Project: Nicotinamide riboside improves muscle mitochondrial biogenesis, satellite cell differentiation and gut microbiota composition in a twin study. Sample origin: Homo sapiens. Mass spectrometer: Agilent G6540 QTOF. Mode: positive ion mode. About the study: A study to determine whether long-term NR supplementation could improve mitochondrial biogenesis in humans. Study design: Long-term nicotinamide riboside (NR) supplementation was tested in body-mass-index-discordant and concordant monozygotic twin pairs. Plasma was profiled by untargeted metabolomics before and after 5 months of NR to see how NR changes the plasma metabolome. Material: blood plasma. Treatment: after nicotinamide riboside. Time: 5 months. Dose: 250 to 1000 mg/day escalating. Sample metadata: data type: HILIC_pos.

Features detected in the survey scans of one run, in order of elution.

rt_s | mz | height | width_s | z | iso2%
343 | 784.527 | 7.7e2 | 6 | 1 | -
343 | 231.084 | 5.2e2 | 4 | - | -
344 | 707.488 | 4.8e2 | 8 | - | -
344 | 142.948 | 4.3e2 | 4 | - | -
345 | 56.049 | 9.6e2 | 6 | - | -
345 | 312.326 | 6.4e2 | 9 | - | -
345 | 333.301 | 5.1e2 | 14 | - | -
345 | 196.150 | 4.1e2 | 11 | - | -
345 | 468.389 | 1.4e3 | 85 | - | -
345 | 212.147 | 1.2e3 | 64 | - | -
345 | 193.142 | 1.1e3 | 12 | - | -
345 | 308.294 | 7.9e2 | 26 | - | -
345 | 584.474 | 7.2e2 | 11 | - | -
345 | 281.196 | 6.2e2 | 20 | - | -
345 | 436.338 | 6.2e2 | 5 | - | -
346 | 237.233 | 6.7e2 | 8 | - | -
346 | 339.037 | 6.6e2 | 10 | - | -
346 | 537.537 | 6.5e2 | 16 | - | -
346 | 679.514 | 5.0e2 | 13 | - | -
346 | 226.161 | 7.7e2 | 23 | - | -
346 | 148.096 | 7.1e2 | 3 | - | -
346 | 89.060 | 4.6e2 | 24 | - | -
346 | 191.138 | 4.3e2 | 6 | - | -
346 | 145.097 | 4.2e2 | 6 | - | -
346 | 197.128 | 4.0e2 | 10 | - | -
347 | 136.048 | 2.2e3 | 2 | - | -
347 | 249.156 | 1.3e3 | 2 | - | -
347 | 114.066 | 1.1e3 | 5 | - | -
347 | 170.033 | 1.1e3 | 2 | - | -
347 | 87.055 | 5.7e2 | 2 | - | -
347 | 208.135 | 5.2e2 | 11 | - | -
347 | 203.063 | 5.1e2 | 21 | - | -
347 | 794.524 | 5.1e2 | 3 | 1 | -
348 | 198.127 | 2.2e3 | 166 | - | -
348 | 159.114 | 1.5e3 | 4 | - | -
348 | 408.368 | 1.4e3 | 86 | - | -
348 | 176.041 | 8.9e2 | 3 | - | -
348 | 306.003 | 4.9e2 | 2 | - | -
348 | 181.169 | 4.1e2 | 9 | - | -
348 | 259.093 | 1.2e3 | 6 | - | -
348 | 239.149 | 1.2e3 | 37 | - | -
348 | 600.467 | 7.4e2 | 23 | - | -
348 | 179.127 | 4.4e2 | 9 | - | -
349 | 309.225 | 6.3e2 | 22 | - | -
349 | 157.133 | 5.8e2 | 5 | - | -
349 | 174.123 | 5.6e2 | 3 | - | -
349 | 165.113 | 5.5e2 | 20 | - | -
349 | 152.100 | 4.2e2 | 4 | - | -
349 | 289.293 | 3.8e2 | 7 | - | -
349 | 285.299 | 3.8e2 | 11 | - | -
349 | 212.104 | 1.8e3 | 2 | - | -
349 | 439.382 | 7.9e2 | 24 | - | -
349 | 256.175 | 6.8e2 | 9 | - | -
349 | 276.195 | 5.8e2 | 20 | - | -
349 | 210.160 | 5.0e2 | 5 | - | -
350 | 237.170 | 1.2e3 | 20 | - | -
350 | 243.287 | 7.3e2 | 5 | - | -
350 | 378.322 | 4.1e2 | 8 | - | -
351 | 161.093 | 1.6e3 | 2 | - | -
351 | 427.390 | 1.2e3 | 2 | - | -
351 | 180.087 | 1.2e3 | 6 | - | -
351 | 222.115 | 9.6e2 | 8 | - | -
351 | 138.059 | 8.6e2 | 3 | - | -
351 | 527.435 | 7.5e2 | 28 | - | -
351 | 752.498 | 7.0e2 | 3 | - | -
351 | 707.491 | 5.8e2 | 22 | 1 | -
351 | 68.049 | 5.8e2 | 2 | - | -
351 | 416.143 | 5.3e2 | 4 | - | -
351 | 143.154 | 4.9e2 | 3 | - | -
351 | 90.935 | 4.7e2 | 18 | - | -
351 | 146.079 | 4.4e2 | 7 | - | -
351 | 266.223 | 4.2e2 | 25 | - | -
351 | 160.096 | 3.9e2 | 14 | - | -
351 | 242.222 | 3.9e2 | 11 | - | -
351 | 453.395 | 3.8e2 | 10 | - | -
351 | 110.027 | 1.6e3 | 2 | - | -
351 | 86.060 | 1.5e3 | 3 | - | -
351 | 157.170 | 1.5e3 | 24 | - | -
351 | 483.409 | 7.6e2 | 23 | - | -
351 | 428.386 | 6.3e2 | 5 | - | -
351 | 336.320 | 5.0e2 | 9 | - | -
351 | 183.112 | 4.1e2 | 10 | - | -
352 | 211.107 | 1.6e3 | 2 | - | -
352 | 425.363 | 5.8e2 | 5 | - | -
352 | 114.055 | 5.8e2 | 7 | - | -
352 | 225.132 | 7.6e2 | 31 | - | -
352 | 210.160 | 5.6e2 | 15 | - | -
352 | 223.216 | 5.0e2 | 9 | - | -
352 | 185.130 | 4.4e2 | 5 | - | -
353 | 132.102 | 1.3e3 | 50 | - | -
353 | 198.090 | 1.2e3 | 6 | - | -
353 | 149.023 | 5.1e2 | 7 | - | -
353 | 173.076 | 4.0e2 | 5 | - | -
353 | 702.531 | 3.9e2 | 17 | - | -
354 | 469.393 | 5.9e2 | 12 | - | -
354 | 145.097 | 5.1e2 | 6 | - | -
354 | 213.128 | 4.7e2 | 4 | - | -
354 | 140.043 | 1.2e3 | 2 | - | -
354 | 791.507 | 4.7e2 | 2 | - | -
354 | 213.195 | 4.4e2 | 7 | - | -
355 | 101.034 | 6.6e2 | 3 | - | -
355 | 325.203 | 4.7e2 | 7 | - | -
356 | 227.178 | 8.0e2 | 9 | - | -
356 | 513.419 | 4.9e2 | 4 | - | -
356 | 351.329 | 4.5e2 | 21 | - | -
356 | 395.357 | 8.8e2 | 17 | - | -
356 | 196.125 | 7.5e2 | 26 | - | -
357 | 148.097 | 8.3e2 | 6 | - | -
357 | 361.021 | 5.6e2 | 6 | - | -
357 | 111.056 | 4.7e2 | 4 | - | -
357 | 289.292 | 4.7e2 | 11 | - | -
357 | 134.966 | 4.1e2 | 13 | - | -
357 | 261.143 | 6.1e2 | 5 | - | -
357 | 339.038 | 5.1e2 | 3 | - | -
357 | 708.506 | 4.7e2 | 26 | - | -
357 | 672.529 | 3.8e2 | 6 | - | -
358 | 198.159 | 1.0e3 | 18 | - | -
358 | 428.335 | 8.1e2 | 9 | - | -
358 | 227.174 | 8.0e2 | 31 | - | -
358 | 136.111 | 7.3e2 | 10 | - | -
358 | 145.985 | 6.8e2 | 6 | - | -
358 | 316.321 | 5.3e2 | 20 | - | -
359 | 171.077 | 1.8e3 | 6 | - | -
359 | 159.113 | 1.5e3 | 2 | - | -
359 | 469.391 | 5.1e2 | 14 | - | -
359 | 123.055 | 4.6e2 | 6 | - | -
359 | 644.493 | 4.3e2 | 12 | - | -
359 | 125.107 | 2.0e3 | 35 | - | -
359 | 164.029 | 1.9e3 | 4 | - | -
359 | 244.192 | 7.8e2 | 18 | - | -
359 | 146.082 | 7.2e2 | 5 | - | -
359 | 176.103 | 6.6e2 | 3 | - | -
359 | 138.058 | 6.4e2 | 5 | - | -
359 | 169.060 | 3.9e2 | 9 | - | -
360 | 162.075 | 4.9e2 | 4 | - | -
360 | 572.237 | 4.4e2 | 10 | - | -
360 | 152.099 | 3.8e2 | 4 | - | -
360 | 203.112 | 8.6e2 | 10 | - | -
360 | 425.368 | 4.0e2 | 7 | - | -
361 | 435.322 | 7.6e2 | 6 | - | -
361 | 658.509 | 6.8e2 | 6 | - | -
361 | 189.122 | 6.0e2 | 2 | - | -
361 | 181.169 | 4.2e2 | 6 | - | -
361 | 924.021 | 3.8e2 | 8 | - | -
361 | 153.102 | 3.8e2 | 4 | - | -
362 | 197.090 | 1.4e3 | 4 | - | -
362 | 150.112 | 8.0e2 | 16 | - | -
362 | 384.347 | 1.2e3 | 22 | - | -
362 | 229.198 | 4.8e2 | 18 | - | -
362 | 216.968 | 4.3e2 | 7 | - | -
363 | 184.072 | 1.6e3 | 4 | - | -
363 | 244.129 | 1.2e3 | 2 | - | -
363 | 155.081 | 6.8e2 | 9 | - | -
363 | 90.976 | 4.3e2 | 4 | - | -
363 | 242.220 | 4.1e2 | 9 | - | -
363 | 358.092 | 4.1e2 | 9 | - | -
363 | 380.337 | 1.0e3 | 8 | - | -
363 | 351.330 | 4.7e2 | 10 | - | -
364 | 317.056 | 8.0e2 | 17 | - | -
364 | 211.143 | 4.2e2 | 6 | - | -
365 | 130.159 | 2.2e3 | 31 | 1 | -
365 | 322.285 | 4.9e2 | 13 | - | -
365 | 541.450 | 3.9e2 | 34 | - | -
365 | 227.168 | 6.5e2 | 7 | - | -
365 | 88.074 | 4.9e2 | 4 | - | -
365 | 339.037 | 4.8e2 | 8 | - | -
366 | 231.085 | 5.2e2 | 5 | - | -
367 | 382.379 | 1.2e3 | 11 | - | -
367 | 188.092 | 7.1e2 | 4 | - | -
367 | 413.265 | 6.8e2 | 5 | - | -
367 | 176.102 | 6.5e2 | 4 | - | -
367 | 416.147 | 6.0e2 | 14 | - | -
367 | 146.081 | 5.3e2 | 4 | - | -
367 | 187.057 | 5.0e2 | 29 | - | -
367 | 784.524 | 4.0e2 | 24 | - | -
367 | 398.373 | 4.0e2 | 20 | - | -
367 | 367.150 | 1.7e3 | 3 | - | -
367 | 266.222 | 6.6e2 | 6 | - | -
367 | 157.133 | 5.3e2 | 12 | - | -
368 | 109.076 | 1.1e3 | 2 | - | -
368 | 122.054 | 9.7e2 | 18 | - | -
368 | 195.186 | 6.2e2 | 2 | - | -
368 | 282.279 | 4.8e2 | 12 | - | -
368 | 64.016 | 1.6e3 | 29 | - | -
368 | 147.077 | 9.8e2 | 8 | - | -
368 | 272.233 | 7.3e2 | 12 | - | -
368 | 199.129 | 6.9e2 | 12 | - | -
368 | 142.097 | 5.7e2 | 13 | - | -
368 | 209.135 | 5.2e2 | 5 | - | -
368 | 149.023 | 4.5e2 | 13 | - | -
369 | 284.295 | 1.4e3 | 38 | - | -
369 | 114.055 | 5.8e2 | 18 | - | -
369 | 173.078 | 5.5e2 | 11 | - | -
369 | 145.075 | 5.3e2 | 24 | - | -
369 | 453.398 | 4.0e2 | 21 | - | -
369 | 615.486 | 3.9e2 | 15 | - | -
370 | 152.038 | 9.0e2 | 3 | - | -
370 | 538.537 | 4.1e2 | 9 | - | -
370 | 300.199 | 4.0e2 | 4 | - | -
370 | 383.397 | 9.4e2 | 18 | - | -
